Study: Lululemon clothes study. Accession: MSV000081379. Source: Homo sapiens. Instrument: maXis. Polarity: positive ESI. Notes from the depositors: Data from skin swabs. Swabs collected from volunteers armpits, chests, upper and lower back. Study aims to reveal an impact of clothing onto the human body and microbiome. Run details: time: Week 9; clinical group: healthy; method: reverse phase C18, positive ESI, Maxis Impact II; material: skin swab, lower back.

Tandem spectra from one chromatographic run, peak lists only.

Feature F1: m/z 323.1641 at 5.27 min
131.042: 113
136.059: 102
151.077: 125
157.103: 140
161.061: 149
176.083: 340
183.083: 110
203.083: 107
248.082: 113
281.114: 122
283.118: 104
305.199: 119
321.205: 137
323.166: 1000

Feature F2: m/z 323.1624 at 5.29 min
105.068: 132
145.065: 211
147.087: 124
157.101: 124
157.121: 124
176.089: 215
177.098: 128
179.112: 165
199.181: 149
245.099: 136
247.170: 141
261.151: 132
321.206: 141
323.161: 1000

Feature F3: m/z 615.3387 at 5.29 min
139.112: 822
183.101: 904
239.131: 575
257.150: 616
331.155: 1000
365.143: 493
398.218: 562
409.221: 918
453.246: 507
477.261: 493
579.315: 658
597.326: 548
613.298: 740
613.419: 589

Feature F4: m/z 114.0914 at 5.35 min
95.013: 280
114.093: 1000

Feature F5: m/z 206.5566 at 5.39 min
105.035: 1000
106.075: 288
149.101: 329
159.119: 110
178.997: 233
189.125: 301
194.998: 205
195.052: 479
195.223: 260
196.955: 151
197.008: 699
197.159: 151

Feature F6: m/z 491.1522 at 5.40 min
105.034: 211
149.060: 214
160.990: 154
179.000: 123
197.011: 58
249.044: 57
267.054: 81
285.063: 148
334.097: 1000
335.098: 189
336.092: 91
371.079: 124
389.090: 55
475.105: 221

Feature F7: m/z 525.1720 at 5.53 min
153.054: 100
153.093: 78
163.113: 78
179.146: 76
211.125: 80
217.184: 98
223.180: 89
327.198: 80
349.678: 80
360.276: 140
507.366: 80
508.376: 78
523.325: 214
525.175: 1000

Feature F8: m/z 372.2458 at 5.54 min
97.100: 140
109.098: 180
125.097: 160
127.108: 165
171.101: 210
185.096: 160
245.127: 140
268.263: 1000
269.265: 335
273.224: 140
291.200: 300
317.214: 135
341.662: 155
372.251: 270

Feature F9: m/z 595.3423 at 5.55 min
93.072: 148
145.092: 143
159.059: 193
184.079: 148
254.160: 164
267.163: 184
337.102: 217
337.268: 188
407.240: 148
408.247: 160
409.171: 148
435.246: 229
579.313: 148
595.344: 1000

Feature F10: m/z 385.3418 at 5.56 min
83.051: 878
99.010: 975
113.069: 829
130.086: 902
135.115: 829
139.112: 805
172.116: 1000
228.097: 951
239.171: 902
307.224: 829
324.204: 902
354.030: 951
361.170: 951
369.292: 878

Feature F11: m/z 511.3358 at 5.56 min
99.045: 330
123.083: 296
165.090: 296
181.118: 304
213.112: 365
288.197: 296
399.235: 574
457.385: 330
460.500: 374
467.257: 1000
467.291: 443
468.264: 339
475.257: 313
511.336: 417

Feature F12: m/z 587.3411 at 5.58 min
154.132: 259
189.110: 299
215.199: 356
227.127: 1000
245.145: 281
343.151: 281
397.222: 362
399.243: 402
400.233: 293
403.233: 247
415.229: 362
567.346: 316
569.328: 782
585.344: 264

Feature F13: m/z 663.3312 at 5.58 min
143.069: 157
189.109: 179
242.167: 162
249.118: 236
353.247: 175
383.225: 157
475.224: 236
475.251: 175
643.357: 210
648.334: 157
661.350: 183
661.401: 157
661.452: 179
663.331: 1000

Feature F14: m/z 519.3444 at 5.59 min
175.102: 123
184.074: 1000
198.080: 110
237.108: 120
263.228: 181
269.200: 114
349.224: 117
415.226: 153
457.287: 117
489.762: 117
502.296: 114
517.279: 123
517.316: 160
519.351: 469

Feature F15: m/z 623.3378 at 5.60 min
147.113: 101
209.115: 101
210.112: 90
229.157: 122
245.120: 96
299.234: 90
319.121: 104
367.159: 104
435.236: 133
603.385: 96
621.320: 125
621.362: 186
621.402: 152
623.338: 1000

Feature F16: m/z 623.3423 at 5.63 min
184.071: 205
185.115: 185
197.106: 205
211.108: 164
228.128: 236
300.165: 174
338.104: 185
399.224: 174
437.204: 169
489.145: 200
564.319: 169
621.349: 292
621.403: 220
623.338: 1000

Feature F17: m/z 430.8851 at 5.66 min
81.033: 193
98.984: 1000
125.108: 198
208.954: 446
208.998: 183
210.950: 391
226.964: 297
267.233: 168
293.150: 168
318.917: 683
320.921: 579
322.913: 233
429.182: 302
430.891: 252

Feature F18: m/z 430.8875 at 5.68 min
91.005: 330
98.985: 1000
116.994: 286
147.039: 277
167.061: 428
177.113: 286
208.951: 804
210.952: 598
318.921: 428
320.926: 544
349.289: 438
395.280: 322
411.283: 312
430.891: 366

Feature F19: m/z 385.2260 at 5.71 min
107.085: 180
151.091: 217
151.108: 170
153.130: 191
225.153: 175
261.176: 314
266.183: 180
287.189: 603
305.207: 191
305.269: 180
306.125: 170
323.216: 196
337.231: 186
367.143: 1000

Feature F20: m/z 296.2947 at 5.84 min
83.088: 64
91.056: 89
93.076: 73
95.082: 60
121.097: 60
139.138: 87
141.089: 60
245.154: 60
249.219: 62
253.126: 82
261.223: 64
277.112: 69
277.202: 89
296.294: 1000

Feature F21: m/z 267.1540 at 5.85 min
95.088: 208
109.103: 296
111.113: 184
123.120: 376
137.057: 256
141.089: 240
141.163: 216
145.099: 200
147.116: 248
203.172: 176
207.145: 176
223.211: 192
251.207: 384
267.157: 1000

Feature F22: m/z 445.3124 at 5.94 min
109.101: 135
137.132: 180
143.107: 131
147.068: 126
160.108: 131
181.194: 171
191.108: 126
223.135: 122
257.134: 122
277.228: 153
331.255: 122
348.183: 126
443.352: 117
445.315: 1000

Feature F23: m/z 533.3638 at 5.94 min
151.114: 175
163.106: 199
179.104: 204
190.118: 199
223.135: 219
227.125: 252
233.184: 214
239.091: 175
239.211: 165
317.132: 155
347.213: 214
395.200: 155
513.308: 209
533.366: 1000

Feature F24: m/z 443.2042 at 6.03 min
113.058: 79
139.079: 76
142.937: 123
193.123: 84
258.147: 93
268.191: 79
295.204: 91
324.125: 79
342.196: 71
361.250: 101
363.253: 81
396.222: 74
424.239: 76
443.207: 1000

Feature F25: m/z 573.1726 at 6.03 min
85.060: 239
97.103: 254
116.114: 225
122.100: 268
183.127: 232
203.152: 232
233.084: 398
255.066: 261
317.171: 261
319.178: 232
343.206: 239
387.224: 283
570.325: 268
573.173: 1000

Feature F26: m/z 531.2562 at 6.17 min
109.101: 58
127.076: 67
133.084: 127
141.132: 58
177.115: 69
283.180: 93
294.185: 60
341.261: 57
343.225: 57
449.306: 98
451.364: 493
452.371: 129
511.336: 64
531.258: 1000

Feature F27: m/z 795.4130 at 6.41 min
178.124: 37
265.163: 31
287.140: 31
319.221: 38
675.465: 115
676.469: 107
693.476: 38
694.479: 93
695.480: 72
696.482: 42
791.436: 40
792.406: 38
793.473: 59
795.414: 1000

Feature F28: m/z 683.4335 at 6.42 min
107.085: 44
133.087: 73
243.132: 44
257.086: 44
411.220: 49
477.278: 58
527.835: 47
528.884: 49
597.318: 61
600.354: 56
605.420: 236
606.428: 65
680.456: 53
683.434: 1000

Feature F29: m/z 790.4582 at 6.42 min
225.076: 33
321.152: 36
352.948: 30
467.327: 31
665.426: 36
688.516: 31
693.362: 34
693.477: 1000
694.475: 330
695.485: 71
773.426: 60
788.417: 33

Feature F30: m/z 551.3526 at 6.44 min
95.086: 72
109.091: 72
171.065: 74
189.114: 85
209.110: 70
323.229: 78
332.660: 76
392.256: 76
451.286: 74
473.342: 196
540.316: 100
549.330: 146
549.380: 148
551.353: 1000
